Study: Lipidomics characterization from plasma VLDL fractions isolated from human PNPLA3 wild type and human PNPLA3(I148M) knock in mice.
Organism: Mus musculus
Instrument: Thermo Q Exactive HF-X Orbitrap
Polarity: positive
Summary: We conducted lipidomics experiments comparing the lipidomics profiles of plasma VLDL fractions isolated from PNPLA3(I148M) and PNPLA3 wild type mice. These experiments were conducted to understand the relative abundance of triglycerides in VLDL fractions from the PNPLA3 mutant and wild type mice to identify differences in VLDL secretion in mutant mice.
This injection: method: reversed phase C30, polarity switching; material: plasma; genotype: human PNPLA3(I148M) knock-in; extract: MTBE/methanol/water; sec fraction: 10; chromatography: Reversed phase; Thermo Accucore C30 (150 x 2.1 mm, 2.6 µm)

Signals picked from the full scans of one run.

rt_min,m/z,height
15.55,786.685,1.2e5
15.55,364.306,1.2e5
15.56,430.364,1.3e5
15.56,496.385,1.1e5
15.56,413.324,9.7e4
15.58,341.230,1.1e5
15.58,629.504,1.1e5
15.59,216.146,1.2e5
15.59,295.213,1.2e5
15.59,321.264,1.2e5
15.59,577.513,1.0e5
15.59,282.118,9.8e4
15.59,283.070,9.5e4
15.61,521.455,1.2e5
15.61,313.162,1.2e5
15.61,275.147,1.1e5
15.61,645.498,1.0e5
15.61,730.683,1.0e5
15.61,225.196,9.7e4
15.62,428.389,1.2e5
15.62,534.544,1.1e5
15.62,340.332,1.1e5
15.62,409.255,9.4e4
15.64,1011.907,2.3e5
15.64,339.214,1.2e5
15.64,405.126,1.1e5
15.64,270.156,1.1e5
15.64,233.154,1.1e5
15.65,268.102,1.2e5
15.67,243.019,3.4e5
15.67,393.337,3.2e5
15.67,275.117,3.0e5
15.67,256.087,1.9e5
15.67,201.008,1.3e5
15.67,302.305,1.0e5
15.69,679.635,1.4e5
15.69,665.600,1.4e5
15.69,1033.889,1.3e5
15.71,265.177,1.0e5
15.72,203.150,1.5e5
15.72,786.686,1.2e5
15.72,354.285,1.0e5
15.72,278.160,9.9e4
15.72,489.478,9.6e4
15.74,226.099,1.7e5
15.74,221.101,1.1e5
15.74,281.160,1.0e5
15.74,224.926,1.0e5
15.74,343.246,1.0e5
15.74,210.099,9.6e4
15.75,295.249,1.4e5
15.75,207.149,1.3e5
15.75,331.209,1.3e5
15.75,248.187,1.2e5
15.75,328.285,1.1e5
15.75,392.288,1.1e5
15.75,341.157,9.6e4
15.75,419.315,9.6e4
15.77,585.477,1.4e5
15.78,339.051,1.1e5
15.80,338.217,1.5e5
15.80,323.219,1.3e5
15.80,251.125,1.2e5
15.80,496.385,1.1e5
15.80,629.503,1.0e5
15.81,226.012,1.4e5
15.81,723.515,1.1e5
15.81,261.196,9.8e4
15.83,621.629,2.2e5
15.83,546.286,1.3e5
15.83,251.223,1.2e5
15.84,760.630,2.4e5
15.84,643.610,2.2e5
15.84,228.117,1.1e5
15.84,215.220,9.5e4
15.86,452.358,1.7e5
15.86,788.617,1.2e5
15.87,632.583,1.5e5
15.89,282.118,1.1e5
15.89,313.235,9.5e4
15.90,356.909,1.3e5
15.90,211.144,1.0e5
15.91,626.514,1.5e5
15.91,414.270,1.5e5
15.91,333.240,1.4e5
15.91,747.524,1.4e5
15.91,751.633,1.4e5
15.91,689.644,1.2e5
15.91,258.156,1.2e5
15.91,321.264,1.2e5
15.91,240.171,1.2e5
15.91,409.198,1.1e5
15.91,278.160,1.0e5
15.91,256.191,9.6e4
15.93,299.258,2.8e5
15.93,346.333,2.7e5
15.93,570.547,2.4e5
15.93,726.610,1.7e5
15.93,409.255,1.0e5
15.94,281.172,1.4e5
15.94,437.194,1.3e5
15.94,759.674,1.3e5
15.94,987.894,1.3e5
15.94,209.165,1.1e5
15.94,609.534,1.0e5
15.96,488.504,1.5e5
15.96,315.122,1.4e5
15.96,1008.868,1.3e5
15.96,271.176,1.2e5
15.96,329.157,1.1e5
15.96,223.070,1.0e5
15.96,667.663,1.0e5
15.96,345.047,9.5e4
15.96,281.234,9.5e4
15.97,270.156,1.2e5
15.97,551.241,1.2e5
15.97,390.298,1.2e5
15.99,323.183,1.7e5
15.99,203.150,1.3e5
15.99,536.505,1.2e5
15.99,302.305,1.0e5
16.00,407.335,1.2e5
16.03,668.618,1.3e5
16.03,228.146,1.2e5
16.05,578.660,1.4e5
16.05,619.597,1.4e5
16.05,476.307,1.3e5
16.05,204.124,1.0e5
16.06,429.319,1.5e5
16.06,373.183,9.9e4
16.08,295.213,1.2e5
16.08,227.212,1.1e5
16.09,542.427,1.6e5
16.09,228.117,1.3e5
16.09,633.630,1.2e5
16.09,240.181,1.1e5
16.11,321.204,1.1e5
16.12,251.223,1.4e5
16.12,210.099,1.3e5
16.14,353.193,1.0e5
16.15,535.502,2.8e5
16.15,295.224,1.5e5
16.15,267.193,1.5e5
16.15,665.600,1.3e5
16.16,859.252,3.9e5
16.16,885.267,2.1e5
16.16,903.279,1.4e5
16.16,222.135,1.3e5
16.16,263.149,1.0e5
16.18,294.228,1.2e5
16.18,629.503,1.1e5
16.18,353.229,1.0e5
16.19,309.167,1.2e5
16.19,271.176,1.1e5
16.19,667.663,1.1e5
16.19,305.029,9.7e4
16.21,224.927,1.1e5
16.22,214.050,2.0e5
16.22,321.264,1.3e5
16.22,302.234,1.2e5
16.22,248.187,1.2e5
16.22,233.154,1.2e5
16.24,601.472,1.4e5
16.24,249.156,1.1e5
16.25,256.191,1.1e5
16.27,246.120,1.3e5
16.27,227.212,1.2e5
16.27,266.139,9.5e4
16.28,221.101,1.2e5
16.28,536.523,1.2e5
16.28,211.144,1.1e5
16.28,341.230,1.1e5
16.28,510.403,9.8e4
16.30,437.193,1.2e5
16.30,335.219,1.2e5
16.30,277.202,1.1e5
16.30,201.123,1.1e5
16.31,378.321,1.6e5
16.34,293.209,1.2e5
16.36,254.161,1.5e5
16.36,282.118,1.2e5
16.36,204.124,1.1e5
16.37,209.165,1.3e5
16.37,496.385,1.2e5
16.37,390.298,1.1e5
16.37,270.156,9.7e4
16.38,344.047,1.2e5
16.38,264.181,1.2e5
16.40,272.970,1.0e5
16.41,243.019,1.6e5
16.41,275.117,1.5e5
16.41,392.288,1.2e5
16.41,254.169,1.1e5
16.41,531.525,1.1e5
16.41,226.012,1.0e5
16.41,337.160,9.9e4
16.43,365.192,1.3e5
16.43,413.324,1.2e5
16.43,235.192,1.1e5
16.43,726.611,1.0e5
